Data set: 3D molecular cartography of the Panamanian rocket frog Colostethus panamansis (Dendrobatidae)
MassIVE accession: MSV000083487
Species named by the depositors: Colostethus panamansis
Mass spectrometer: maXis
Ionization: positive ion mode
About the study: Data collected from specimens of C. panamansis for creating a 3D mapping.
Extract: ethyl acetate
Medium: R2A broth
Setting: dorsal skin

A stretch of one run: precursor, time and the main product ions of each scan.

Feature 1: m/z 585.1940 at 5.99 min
127.060|1.00, 225.052|0.70, 243.066|0.26, 99.001|0.25, 109.045|0.17, 558.110|0.15, 207.040|0.13, 405.148|0.11, 128.062|0.10, 171.030|0.07, 226.049|0.06, 97.048|0.06, 142.965|0.05, 257.970|0.04, 406.897|0.04, 274.930|0.04, 559.122|0.03, 179.041|0.03

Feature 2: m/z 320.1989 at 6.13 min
261.166|1.00, 233.166|0.19, 216.132|0.11, 98.079|0.09, 262.183|0.08, 303.205|0.06, 136.092|0.06, 155.107|0.05, 189.121|0.05, 278.191|0.04, 115.105|0.04, 179.052|0.04, 146.118|0.04, 259.157|0.04, 188.118|0.04, 186.117|0.04, 145.084|0.04, 196.945|0.03, 223.954|0.03, 291.044|0.03, 189.141|0.03

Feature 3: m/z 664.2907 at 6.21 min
241.122|1.00, 259.135|0.96, 231.135|0.41, 370.184|0.30, 148.083|0.25, 352.170|0.23, 388.201|0.23, 102.070|0.21, 213.121|0.21, 195.110|0.18, 622.124|0.17, 129.088|0.14, 342.185|0.14, 260.126|0.12, 499.255|0.10, 167.116|0.10, 463.230|0.09, 232.150|0.09, 471.195|0.08, 369.972|0.07, 535.281|0.07, 389.210|0.06, 213.078|0.06, 558.102|0.06, 371.181|0.06, 149.084|0.06, 196.103|0.06, 208.043|0.06, 256.073|0.06, 522.792|0.06, 629.316|0.05, 242.123|0.05, 453.229|0.05, 433.946|0.05, 449.055|0.05, 467.210|0.05

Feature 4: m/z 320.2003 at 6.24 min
261.166|1.00, 233.168|0.54, 216.140|0.16, 98.076|0.14, 303.202|0.13, 234.168|0.12, 262.172|0.12, 155.105|0.07, 136.096|0.06, 211.143|0.05, 260.182|0.05, 263.174|0.05, 146.083|0.05, 241.157|0.04, 186.127|0.04, 113.056|0.04, 135.087|0.03, 240.125|0.03, 270.956|0.03, 196.990|0.03, 187.088|0.03, 217.152|0.03, 278.896|0.03

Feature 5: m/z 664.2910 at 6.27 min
259.137|1.00, 241.121|0.68, 370.186|0.42, 231.134|0.36, 213.121|0.32, 388.200|0.26, 148.085|0.26, 102.071|0.19, 195.108|0.15, 352.168|0.13, 371.183|0.10, 167.110|0.10, 214.125|0.09, 232.139|0.09, 489.264|0.08, 499.250|0.08, 130.071|0.07, 223.106|0.07, 233.144|0.07, 306.159|0.07, 622.141|0.07, 260.142|0.07, 342.192|0.07, 517.270|0.07, 261.148|0.06, 407.224|0.06, 535.293|0.05, 287.142|0.05, 259.101|0.05, 463.224|0.05, 389.202|0.05, 242.129|0.05, 231.169|0.04, 500.243|0.04, 243.127|0.04, 324.170|0.04

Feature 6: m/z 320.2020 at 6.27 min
261.164|1.00, 233.168|0.28, 136.098|0.17, 303.192|0.15, 155.106|0.14, 216.140|0.09, 98.076|0.08, 262.166|0.08, 188.136|0.07, 107.069|0.06, 234.172|0.06, 263.167|0.04, 196.126|0.04, 108.074|0.04

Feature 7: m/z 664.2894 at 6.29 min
241.122|1.00, 259.136|0.76, 231.136|0.59, 388.200|0.41, 213.124|0.32, 102.070|0.32, 148.085|0.30, 370.189|0.20, 242.124|0.18, 195.108|0.18, 352.175|0.16, 167.110|0.15, 260.137|0.13, 622.140|0.13, 389.200|0.09, 130.070|0.08, 277.158|0.08, 517.273|0.08, 406.211|0.08, 223.099|0.06, 168.090|0.06, 371.186|0.06, 324.175|0.06, 342.188|0.06, 499.273|0.06, 463.213|0.05, 243.141|0.05, 481.236|0.05, 261.138|0.04, 232.137|0.04, 628.299|0.04, 360.180|0.04, 500.251|0.04, 354.158|0.04, 214.121|0.04, 306.167|0.03

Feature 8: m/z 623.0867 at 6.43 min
540.095|1.00, 478.068|0.40, 558.107|0.35, 476.072|0.26, 394.034|0.22, 456.062|0.20, 414.043|0.16, 416.041|0.15, 332.008|0.13, 541.095|0.12, 352.017|0.09, 289.991|0.06, 458.056|0.06, 269.981|0.06, 479.067|0.06, 354.014|0.05, 374.028|0.05, 290.974|0.05, 559.114|0.05, 334.005|0.04, 287.994|0.04, 417.027|0.04

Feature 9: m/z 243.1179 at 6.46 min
197.123|1.00, 225.121|0.38, 141.091|0.24, 198.124|0.15, 115.095|0.09, 169.083|0.08, 154.091|0.08, 154.117|0.07, 198.192|0.07, 199.128|0.07, 132.086|0.06, 102.067|0.06, 138.075|0.06, 180.136|0.06, 181.099|0.06, 227.150|0.05

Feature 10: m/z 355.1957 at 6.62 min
155.105|1.00, 201.117|0.37, 183.108|0.12, 210.139|0.09, 127.100|0.09, 156.112|0.08, 294.198|0.07, 116.090|0.06, 289.083|0.06, 172.968|0.06, 309.206|0.06, 203.103|0.06, 246.957|0.06, 275.106|0.06, 190.986|0.06, 309.068|0.06, 136.099|0.06, 320.086|0.05, 177.004|0.05, 182.169|0.05, 222.990|0.05, 169.108|0.05, 163.069|0.05, 181.126|0.05, 262.972|0.05, 336.979|0.05

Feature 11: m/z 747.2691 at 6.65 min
225.053|1.00, 243.067|0.59, 127.060|0.50, 405.146|0.32, 99.002|0.15, 207.039|0.14, 261.080|0.08, 109.046|0.07, 244.068|0.05, 128.062|0.04, 406.142|0.04, 171.038|0.03, 99.064|0.03

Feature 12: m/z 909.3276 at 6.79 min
405.145|1.00, 243.066|0.81, 225.052|0.71, 127.057|0.21, 567.221|0.18, 155.108|0.16, 406.161|0.12, 98.999|0.09, 225.124|0.08, 520.496|0.07, 370.036|0.07, 496.529|0.07, 367.948|0.07, 216.177|0.07, 243.140|0.06, 696.800|0.06, 366.194|0.06, 325.168|0.06, 359.997|0.06, 575.153|0.06, 226.063|0.05, 651.380|0.05, 426.823|0.05, 231.132|0.05, 289.136|0.05, 657.141|0.05, 693.284|0.05

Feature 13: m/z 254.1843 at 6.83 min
195.144|1.00, 167.144|0.14, 196.151|0.14, 125.093|0.08, 155.107|0.07, 237.169|0.06, 98.075|0.04, 111.098|0.04, 168.146|0.04, 122.115|0.04, 212.178|0.04, 194.153|0.03, 195.051|0.03, 133.123|0.03

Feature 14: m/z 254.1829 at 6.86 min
195.144|1.00, 167.146|0.23, 194.163|0.13, 125.090|0.10, 196.151|0.09, 155.107|0.06, 237.170|0.05, 168.152|0.04, 98.078|0.03

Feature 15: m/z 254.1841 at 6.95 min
195.144|1.00, 167.145|0.33, 125.090|0.19, 196.149|0.09, 98.079|0.06, 194.158|0.06, 168.152|0.04, 126.096|0.03

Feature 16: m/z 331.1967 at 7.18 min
120.100|1.00, 166.112|0.58, 121.105|0.15, 155.144|0.15, 149.080|0.07, 138.116|0.06, 275.098|0.06, 177.129|0.06, 231.141|0.06, 167.103|0.06, 169.009|0.05

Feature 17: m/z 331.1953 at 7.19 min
120.100|1.00, 166.114|0.51, 121.107|0.14, 131.073|0.09, 103.069|0.07, 102.067|0.06, 167.114|0.05, 210.926|0.05, 120.136|0.04, 163.026|0.04, 243.952|0.04, 210.069|0.03, 299.115|0.03, 184.095|0.03, 179.112|0.03

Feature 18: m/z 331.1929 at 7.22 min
120.101|1.00, 166.114|0.36, 167.116|0.10, 131.068|0.06, 149.082|0.05, 121.106|0.04, 103.072|0.04

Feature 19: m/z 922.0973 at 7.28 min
166.111|1.00, 400.047|0.30, 467.153|0.28, 280.190|0.23, 189.104|0.23, 445.165|0.23, 790.123|0.22, 243.075|0.21, 884.484|0.21, 366.201|0.20, 259.129|0.19, 399.970|0.19, 493.979|0.19, 526.064|0.19, 430.197|0.18, 318.900|0.18, 571.332|0.17, 663.925|0.17

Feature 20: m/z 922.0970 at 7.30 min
166.114|1.00, 331.221|0.59, 264.927|0.40, 344.951|0.35, 430.030|0.33, 254.196|0.33, 441.111|0.33, 406.055|0.32, 613.983|0.28, 449.088|0.27, 451.181|0.27, 262.937|0.27, 389.125|0.26, 651.244|0.26, 660.765|0.25, 721.981|0.25

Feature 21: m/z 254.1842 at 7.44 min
195.146|1.00, 98.077|0.21, 125.092|0.20, 194.164|0.17, 169.160|0.10, 109.121|0.09, 188.236|0.09, 195.073|0.08, 211.127|0.07, 122.115|0.07, 105.086|0.07, 145.091|0.06, 196.142|0.06, 197.156|0.06, 210.114|0.06, 209.152|0.05

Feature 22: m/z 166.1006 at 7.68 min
120.099|1.00, 103.072|0.48, 104.076|0.16, 151.047|0.14, 152.052|0.08, 121.096|0.06, 133.031|0.05, 120.124|0.04, 118.084|0.04, 103.000|0.03, 119.091|0.03

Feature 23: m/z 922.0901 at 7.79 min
790.125|1.00, 565.288|0.63, 482.867|0.53, 505.684|0.53, 555.807|0.51, 423.180|0.47, 531.446|0.45, 870.028|0.45, 574.312|0.43, 232.156|0.39, 133.051|0.38, 330.989|0.37, 611.010|0.37, 193.100|0.36, 238.136|0.36

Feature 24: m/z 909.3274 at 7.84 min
405.149|1.00, 225.055|0.89, 243.065|0.65, 127.059|0.52, 261.076|0.23, 423.160|0.21, 207.040|0.21, 407.151|0.13, 406.146|0.12, 244.068|0.11, 567.230|0.10, 342.379|0.08, 141.013|0.08, 163.089|0.07, 225.144|0.07, 227.051|0.07, 129.066|0.06, 467.929|0.06, 580.100|0.06, 467.090|0.06, 159.035|0.06, 202.090|0.06, 226.057|0.05, 255.165|0.05, 244.177|0.05, 156.114|0.05, 344.132|0.05, 128.065|0.05, 387.137|0.05, 506.072|0.05, 446.028|0.05, 516.853|0.05, 485.003|0.04, 311.155|0.04

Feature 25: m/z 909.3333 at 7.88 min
243.069|1.00, 405.144|0.97, 225.053|0.82, 423.162|0.24, 127.063|0.19, 406.157|0.14, 226.064|0.13, 207.035|0.12, 406.183|0.10, 171.031|0.10, 145.072|0.10, 99.001|0.09, 567.214|0.09, 369.122|0.06, 227.069|0.06, 384.986|0.05, 810.410|0.05, 569.234|0.04, 497.313|0.04, 602.010|0.04, 612.147|0.04, 164.075|0.04, 169.120|0.04, 244.076|0.04, 424.727|0.04, 526.100|0.04, 585.250|0.04, 660.807|0.04, 683.337|0.04, 120.899|0.04, 260.116|0.04, 409.871|0.04, 565.182|0.04, 325.149|0.04, 627.567|0.04, 256.964|0.04

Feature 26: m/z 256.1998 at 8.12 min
169.159|1.00, 197.161|0.83, 152.134|0.31, 99.083|0.16, 127.105|0.15, 198.170|0.15, 240.116|0.07, 98.079|0.07, 195.142|0.06, 105.083|0.06, 113.102|0.06, 197.214|0.06, 124.130|0.05, 239.185|0.05, 246.150|0.05, 221.149|0.05, 155.106|0.05, 178.013|0.05

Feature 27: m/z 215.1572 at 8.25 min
125.089|1.00, 173.134|0.89, 158.108|0.38, 159.112|0.22, 198.135|0.22, 109.092|0.20, 157.099|0.19, 110.078|0.17, 126.089|0.17, 133.096|0.15, 174.132|0.15, 131.083|0.14, 106.086|0.13, 107.068|0.13, 156.110|0.12, 134.099|0.12, 95.074|0.12, 175.138|0.12, 213.153|0.12, 170.045|0.11, 159.163|0.11, 142.142|0.11, 195.105|0.11, 154.087|0.10, 171.175|0.10, 121.083|0.10, 160.120|0.10, 107.028|0.09, 112.092|0.09, 183.113|0.08, 147.995|0.08, 172.131|0.08, 185.041|0.08, 98.071|0.07, 108.088|0.07, 190.148|0.07

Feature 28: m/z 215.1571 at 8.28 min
125.090|1.00, 173.135|0.19, 195.108|0.14, 117.079|0.13, 184.987|0.13, 175.143|0.12, 116.093|0.10, 130.946|0.09, 140.024|0.09, 134.081|0.09, 98.076|0.09, 110.096|0.09, 114.076|0.09, 204.080|0.09, 174.155|0.09, 112.104|0.09, 191.085|0.09, 98.087|0.08, 168.105|0.08, 186.061|0.08, 129.906|0.08, 213.155|0.08, 147.117|0.08, 182.109|0.08, 168.143|0.07, 157.110|0.07, 158.116|0.07, 131.948|0.06, 200.116|0.06, 166.974|0.06, 185.108|0.06, 199.122|0.06, 204.007|0.06, 160.140|0.06

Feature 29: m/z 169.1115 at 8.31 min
96.096|1.00, 110.053|0.54, 154.099|0.52, 124.096|0.51, 98.076|0.45, 151.054|0.41, 167.107|0.35, 97.056|0.31, 133.037|0.30, 141.125|0.27, 167.149|0.22, 153.101|0.19, 152.047|0.18, 106.079|0.17, 142.126|0.14, 139.150|0.14, 152.095|0.14, 153.047|0.14, 150.114|0.13, 152.121|0.13, 167.082|0.13, 128.092|0.12, 97.101|0.12, 154.034|0.12, 133.089|0.12

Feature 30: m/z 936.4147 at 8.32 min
259.136|1.00, 370.186|0.75, 241.121|0.55, 517.265|0.52, 499.254|0.50, 388.202|0.49, 647.336|0.26, 775.380|0.25, 646.334|0.25, 420.229|0.23, 402.215|0.21, 273.154|0.20, 371.190|0.20, 102.075|0.20, 500.252|0.20, 481.240|0.17, 291.171|0.16, 204.122|0.16, 389.202|0.14, 242.123|0.14, 243.067|0.14, 618.318|0.13, 628.321|0.12, 531.288|0.12, 148.085|0.11, 549.308|0.11, 342.188|0.11, 610.296|0.11, 231.136|0.11, 352.174|0.10, 489.263|0.09, 678.382|0.09, 366.190|0.09, 260.136|0.09, 661.365|0.09, 162.106|0.08
